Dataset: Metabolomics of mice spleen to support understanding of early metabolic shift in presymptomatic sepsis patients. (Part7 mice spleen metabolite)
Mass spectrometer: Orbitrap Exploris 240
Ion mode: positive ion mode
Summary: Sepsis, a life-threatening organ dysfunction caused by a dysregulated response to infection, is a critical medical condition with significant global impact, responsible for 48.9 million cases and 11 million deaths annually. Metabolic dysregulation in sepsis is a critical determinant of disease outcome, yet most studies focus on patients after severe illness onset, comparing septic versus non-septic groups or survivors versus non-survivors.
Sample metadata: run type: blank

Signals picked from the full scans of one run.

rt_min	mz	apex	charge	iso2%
7.10	845.866	6.4e5	2	-
7.10	769.061	6.1e5	-	-
7.10	769.335	5.8e5	1	19
7.10	769.425	4.5e5	1	-
7.11	511.328	9.7e5	2	-
7.11	88.022	7.1e5	-	-
7.12	241.204	3.0e6	2	-
7.14	533.341	9.2e5	2	-
7.14	280.238	6.3e5	-	-
7.15	159.065	2.7e6	1	-
7.15	219.138	9.9e5	-	-
7.15	373.090	8.4e5	-	-
7.15	335.134	6.5e5	-	-
7.15	229.143	4.6e5	-	-
7.16	352.160	2.9e7	1	3
7.16	275.113	1.4e7	1	1
7.16	357.116	6.4e6	1	-
7.16	366.176	1.3e6	-	-
7.16	229.227	1.0e6	-	-
7.16	555.354	7.6e5	2	-
7.16	241.141	4.2e5	-	-
7.17	577.367	6.7e5	2	-
7.18	209.201	7.0e6	1	-
7.18	223.130	4.6e5	-	-
7.19	599.380	6.0e5	2	-
7.20	621.393	4.5e5	2	-
7.21	251.185	2.0e6	1	-
7.21	643.406	4.2e5	2	-
7.22	218.211	2.5e7	1	-
7.22	273.167	4.8e5	-	-
7.25	183.078	3.0e6	1	-
7.25	177.112	1.4e6	-	-
7.25	103.039	1.3e6	-	-
7.25	155.047	1.1e6	-	-
7.25	199.094	7.6e5	-	-
7.25	121.050	6.1e5	-	-
7.25	262.238	6.0e5	-	-
7.26	127.015	4.7e5	-	-
7.27	216.196	1.6e6	-	-
7.27	336.165	4.8e5	-	-
7.28	161.096	3.9e6	1	-
7.28	88.022	1.3e6	-	-
7.28	179.107	1.0e6	-	-
7.28	179.961	8.2e5	-	-
7.28	151.112	7.6e5	-	-
7.28	223.130	7.2e5	-	-
7.28	133.101	5.3e5	-	-
7.28	225.018	4.8e5	-	-
7.28	93.070	4.3e5	-	-
7.29	174.185	4.0e6	-	-
7.29	231.207	2.5e6	-	-
7.29	211.094	6.3e5	-	-
7.29	189.112	5.2e5	-	-
7.29	202.144	5.1e5	-	-
7.29	203.128	4.5e5	-	-
7.30	149.060	4.8e5	-	-
7.31	367.238	2.1e6	1	-
7.31	226.191	4.9e5	-	-
7.31	227.091	4.6e5	-	-
7.32	163.133	1.7e7	1	-
7.32	234.206	1.4e7	1	-
7.32	107.070	7.4e6	-	-
7.32	89.060	5.3e6	-	-
7.32	101.096	1.9e6	-	-
7.32	172.133	1.7e6	-	-
7.32	185.115	1.1e6	-	-
7.32	83.086	5.9e5	-	-
7.33	227.125	1.1e6	-	-
7.33	155.107	9.4e5	-	-
7.33	195.099	5.3e5	-	-
7.36	129.091	7.7e5	-	-
7.36	211.094	6.0e5	-	-
7.37	198.149	9.2e5	-	-
7.38	177.127	8.7e5	-	-
7.38	186.149	6.8e5	-	-
7.39	171.149	3.5e7	1	-
7.39	322.210	4.0e6	1	-
7.39	300.228	3.8e6	1	-
7.39	255.207	2.6e6	1	-
7.39	89.071	1.7e6	-	-
7.39	232.191	4.7e5	-	-
7.39	341.243	4.7e5	-	-
7.39	227.212	4.3e5	-	-
7.40	200.164	6.3e6	1	-
7.40	222.146	2.9e6	-	-
7.40	254.173	2.7e6	1	-
7.40	207.159	1.3e6	-	-
7.40	95.085	1.3e6	-	-
7.40	183.138	1.2e6	-	-
7.40	201.149	7.2e5	-	-
7.40	165.127	5.2e5	-	-
7.41	289.212	1.0e6	-	-
7.41	113.096	5.5e5	-	-
7.42	766.951	6.9e5	-	-
7.43	796.373	1.0e6	-	-
7.43	796.566	9.9e5	-	-
7.43	796.487	8.8e5	-	-
7.43	273.133	6.3e5	-	-
7.43	766.876	6.3e5	-	-
7.43	828.228	4.3e5	-	-
7.43	767.839	4.2e5	-	-
7.44	350.181	1.8e6	-	-
7.44	767.174	1.1e6	-	-
7.44	767.064	9.1e5	-	-
7.44	355.136	8.5e5	-	-
7.44	828.308	8.3e5	-	-
7.44	796.450	6.9e5	-	-
7.44	796.605	6.9e5	-	-
7.44	796.526	6.0e5	-	-
7.44	766.989	5.2e5	-	-
7.44	739.703	4.9e5	-	-
7.48	309.227	8.7e5	-	-
7.49	255.157	6.2e5	-	-
7.54	88.022	5.1e5	-	-
7.55	187.126	1.1e7	1	-
7.56	212.164	1.1e6	-	-
7.57	214.090	3.9e6	1	-
7.57	158.027	9.0e5	-	-
7.57	236.072	7.4e5	-	-
7.57	392.233	4.4e5	-	-
7.59	197.151	8.3e5	-	-
7.59	268.188	7.5e5	-	-
7.59	109.065	6.4e5	-	-
7.59	83.086	5.4e5	-	-
7.59	151.112	4.6e5	-	-
7.60	364.197	7.6e6	1	-
7.60	369.152	2.8e6	-	-
7.60	214.180	2.0e6	-	-
7.60	287.149	2.0e6	-	-
7.60	347.170	1.1e6	-	-
7.60	236.162	9.5e5	-	-
7.60	684.417	4.7e5	-	-
7.62	203.128	9.1e5	-	-
7.62	216.196	8.2e5	-	-
7.63	181.122	9.9e5	-	-
7.63	461.291	8.4e5	-	-
7.63	439.278	6.5e5	2	-
7.64	505.317	9.4e5	-	-
7.64	483.304	8.7e5	2	-
7.65	246.243	1.3e7	1	-
7.65	381.254	1.2e6	-	-
7.65	527.330	7.4e5	-	-
7.65	549.343	6.7e5	-	-
7.66	87.044	2.3e6	-	-
7.66	205.143	1.2e6	-	-
7.66	593.370	4.1e5	-	-
7.67	332.161	2.7e6	1	-
7.67	257.222	1.2e6	-	-
7.67	315.134	6.8e5	-	-
7.67	144.138	6.6e5	-	-
7.67	186.149	6.1e5	-	-
7.67	241.141	5.7e5	-	-
7.69	163.075	8.3e5	-	-
7.69	337.116	5.9e5	-	-
7.71	202.217	3.0e6	-	-
7.72	259.238	1.7e6	-	-
7.72	244.227	1.5e6	-	-
7.73	226.180	1.3e7	1	-
7.73	244.191	5.2e6	1	-
7.73	262.238	4.0e6	-	-
7.73	266.173	1.8e6	-	-
7.73	267.195	4.5e5	-	-
7.74	495.224	1.4e6	-	-
7.74	378.212	1.2e6	-	-
7.75	97.076	1.3e6	-	-
7.75	199.180	4.6e5	-	-
7.76	228.196	8.0e7	1	1
7.76	250.178	2.6e7	1	-
7.76	282.204	2.1e7	1	-
7.76	211.169	6.2e6	1	-
7.76	193.159	5.9e6	1	-
7.76	175.148	3.5e6	-	-
7.76	229.180	2.6e6	1	-
7.76	266.152	2.4e6	1	-
7.76	243.195	1.5e6	-	-
7.76	242.212	1.3e6	-	-
7.76	298.178	1.2e6	-	-
7.76	177.055	1.2e6	-	-
7.76	227.212	8.6e5	-	-
7.76	109.101	7.0e5	-	-
7.76	95.085	6.5e5	-	-
7.77	202.078	1.5e6	-	-
7.80	255.158	5.4e5	-	-
7.82	346.222	8.6e5	-	-
7.82	191.164	4.6e5	-	-
7.83	223.064	4.7e6	-	-
7.83	263.056	6.8e5	-	-
7.83	224.063	5.7e5	-	-
7.84	448.218	1.8e6	1	-
7.84	240.196	6.1e5	-	-
7.84	215.164	4.9e5	-	-
7.84	241.141	4.8e5	-	-
7.85	265.104	1.1e6	-	-
7.85	170.154	9.4e5	-	-
7.85	237.157	7.6e5	-	-
7.85	308.170	6.0e5	-	-
7.86	81.070	4.8e5	-	-
7.86	237.147	4.5e5	-	-
7.86	304.894	4.2e5	-	-
7.87	87.080	2.7e7	-	-
7.87	158.154	4.8e6	1	-
7.87	317.244	7.0e5	-	-
7.88	73.065	8.0e6	-	-
7.88	350.987	6.1e5	-	-
7.88	254.994	5.4e5	-	-
7.88	176.989	4.8e5	-	-
7.89	327.008	1.8e7	1	96
7.89	251.000	5.5e6	1	62
7.89	331.002	5.4e6	1	9
7.89	174.992	1.5e6	-	-
7.89	534.255	1.0e6	-	-
7.89	348.990	6.0e5	-	-
7.89	98.984	4.7e5	-	-
7.90	392.228	5.8e5	-	-
7.90	244.206	4.3e5	-	-
7.93	308.185	4.2e5	-	-
7.94	202.180	3.2e6	1	-
7.94	224.162	6.4e5	-	-
7.94	242.211	4.9e5	-	-
7.95	620.291	8.5e5	-	-
7.96	72.081	5.6e6	-	-
7.97	338.342	1.1e7	1	3
7.97	317.172	2.2e6	-	-
7.97	277.180	2.2e6	-	-
7.97	165.055	2.2e6	-	-
7.97	161.096	1.6e6	-	-
7.97	225.149	1.5e6	-	-
7.97	183.065	1.2e6	-	-
7.97	221.117	1.1e6	-	-
7.97	203.107	1.1e6	-	-
7.97	238.144	4.2e5	-	-
7.98	83.086	5.8e6	1	-
7.98	199.169	5.3e6	1	-
7.98	239.162	4.8e6	1	-
7.98	81.070	1.5e6	-	-
7.98	139.148	1.3e6	-	-
7.98	97.101	6.5e5	-	-
7.99	249.185	6.0e5	-	-
7.99	309.204	4.9e5	-	-
8.00	87.080	2.9e7	-	-
8.01	360.324	2.7e6	1	-
8.01	225.196	1.4e6	-	-
8.01	209.154	1.3e6	-	-
8.01	228.268	7.6e5	-	-
8.04	274.274	3.4e7	1	2
8.04	73.065	8.0e6	-	-
8.04	295.190	1.4e6	-	-
8.04	376.298	6.3e5	1	-
8.04	318.281	4.8e5	-	-
8.05	87.080	2.9e7	-	-
8.07	288.290	9.6e5	1	-
8.07	227.201	6.6e5	-	-
8.08	88.084	1.7e6	1	-
8.08	415.212	1.4e6	1	-
8.08	302.269	1.1e6	-	-
8.08	432.238	7.4e5	-	-
8.09	249.206	1.6e6	1	-
8.10	381.298	4.6e5	-	-
8.10	254.211	4.5e5	-	-
8.11	230.248	5.3e6	1	-
8.11	214.253	5.0e5	-	-
8.14	287.269	9.6e6	1	1
8.14	231.159	3.4e6	1	-
8.14	171.102	1.9e6	-	-
8.14	129.055	8.0e5	-	-
8.14	189.112	7.0e5	-	-
8.14	253.180	4.6e5	-	-
8.15	288.290	4.0e6	1	-
8.15	227.164	2.1e6	1	-
8.15	209.154	1.6e6	1	-
8.15	249.146	8.2e5	-	-
8.16	272.258	3.5e6	1	-
8.16	256.227	2.9e6	1	-
8.16	221.117	1.4e6	-	-
8.16	278.209	1.3e6	1	-
8.16	277.180	1.1e6	-	-
8.16	310.235	6.1e5	-	-
8.16	294.206	4.1e5	-	-
8.17	172.170	2.6e6	-	-
8.17	290.269	2.1e6	1	-
8.18	87.080	2.8e7	-	-
8.22	279.102	1.4e7	1	2
8.22	251.070	3.2e6	1	-
8.22	347.125	1.1e6	1	-
8.22	311.128	5.6e5	-	-
8.23	101.096	6.1e6	-	-
8.23	69.070	1.2e6	-	-
8.23	230.248	5.5e5	-	-
8.25	177.055	7.5e5	-	-
8.25	163.039	5.0e5	-	-
8.25	251.128	4.6e5	-	-
8.26	111.117	9.1e5	-	-
8.26	239.162	8.7e5	-	-
8.26	645.902	6.3e5	-	-
8.26	667.916	5.9e5	-	-
8.26	263.081	4.4e5	-	-
8.27	325.144	5.6e6	1	3
8.27	579.362	1.7e6	1	-
8.27	304.300	7.6e5	-	-
8.28	101.096	6.2e6	-	-
8.28	223.064	2.4e6	-	-
8.28	513.322	1.6e6	2	-
8.28	535.335	1.6e6	2	-
8.28	491.309	1.4e6	2	-
8.28	297.082	1.0e6	-	-
8.28	447.283	7.2e5	-	-
8.28	430.888	5.5e5	-	-
8.28	229.143	4.8e5	-	-
8.28	432.885	4.5e5	-	-
8.28	315.093	4.2e5	-	-
8.29	288.290	1.5e6	1	-
8.29	469.296	1.0e6	-	-
8.29	788.480	4.6e5	-	-
8.30	268.227	7.2e5	1	-
8.30	700.427	5.1e5	-	-
8.30	744.453	4.7e5	-	-
8.30	656.401	4.4e5	-	-
8.31	325.201	5.9e5	1	-
8.32	667.414	8.7e5	2	-
8.32	689.427	5.4e5	2	-
8.32	185.154	4.3e5	-	-
8.33	623.388	1.7e6	2	-
8.33	645.401	1.1e6	2	-
8.34	579.361	2.6e6	2	-
8.34	601.374	2.3e6	2	-
8.34	249.183	8.8e5	-	-
8.34	209.190	8.5e5	-	-
8.34	191.179	8.3e5	-	-
8.35	535.335	3.5e6	2	-
8.35	513.322	3.4e6	2	-
8.35	557.348	3.1e6	2	-
8.35	327.078	2.4e6	1	-
8.35	310.201	7.1e5	-	-
8.37	491.309	3.0e6	2	-
8.37	469.296	2.6e6	2	-
8.37	294.206	1.1e6	1	-
8.37	288.253	6.3e5	-	-
8.37	221.117	5.2e5	-	-
8.37	920.558	4.9e5	-	-
8.38	447.283	2.0e6	2	-
8.38	788.479	1.6e6	1	14
8.38	231.159	1.6e6	1	-
8.38	425.270	1.5e6	2	-
8.38	832.505	1.2e6	1	-
8.38	876.532	7.0e5	1	-
8.38	403.257	6.6e5	2	-
8.38	101.023	4.7e5	-	-
8.39	700.427	2.2e6	1	10
8.39	656.401	2.1e6	1	10
8.39	744.453	2.0e6	1	12
8.39	612.374	1.8e6	1	-
8.39	568.348	1.4e6	1	-
8.39	175.096	7.5e5	-	-
8.39	211.169	4.8e5	-	-
8.39	436.269	4.4e5	-	-
8.40	309.206	1.9e6	1	-
8.40	524.322	1.0e6	1	-
8.40	480.296	7.0e5	1	-
8.41	345.275	3.0e6	1	-
8.44	239.164	1.8e6	1	-
8.44	183.102	4.6e5	-	-
8.45	310.201	8.3e5	1	-
8.45	368.301	4.2e5	-	-
8.48	291.196	1.2e6	1	-
8.48	331.188	7.7e5	1	-
8.48	301.249	6.5e5	-	-
8.49	324.274	2.8e6	1	-
8.50	343.296	2.9e6	1	-
8.50	365.278	6.9e5	-	-
8.52	280.248	8.0e5	-	-
8.52	294.206	4.7e5	-	-
8.52	263.222	4.7e5	-	-
8.53	299.162	3.6e6	1	-
8.53	161.096	3.1e6	1	-
8.53	277.180	2.7e6	1	-
8.53	354.285	2.2e6	1	-
8.53	203.107	1.8e6	1	-
8.53	221.117	1.2e6	1	-
8.53	238.144	6.3e5	-	-
8.54	230.211	8.8e5	1	-
8.62	235.169	1.2e6	1	-
8.62	256.300	8.3e5	1	-
8.63	302.305	4.3e6	1	-
8.67	245.175	6.5e6	1	-
8.67	115.039	4.8e6	1	-
8.67	171.102	3.1e6	1	-
8.67	267.157	7.3e5	-	-
8.67	189.112	7.1e5	-	-
8.67	129.055	5.9e5	-	-
8.67	87.044	5.7e5	-	-
8.70	297.242	5.4e5	1	-
8.70	87.083	4.6e5	-	-
8.70	332.279	4.5e5	-	-
8.70	337.235	4.4e5	-	-
8.70	279.232	4.2e5	1	-
8.71	101.096	4.9e6	-	-
8.71	382.295	4.3e5	-	-
8.72	315.264	7.9e5	1	-
8.77	249.185	3.3e6	1	-
8.77	212.201	5.0e5	-	-
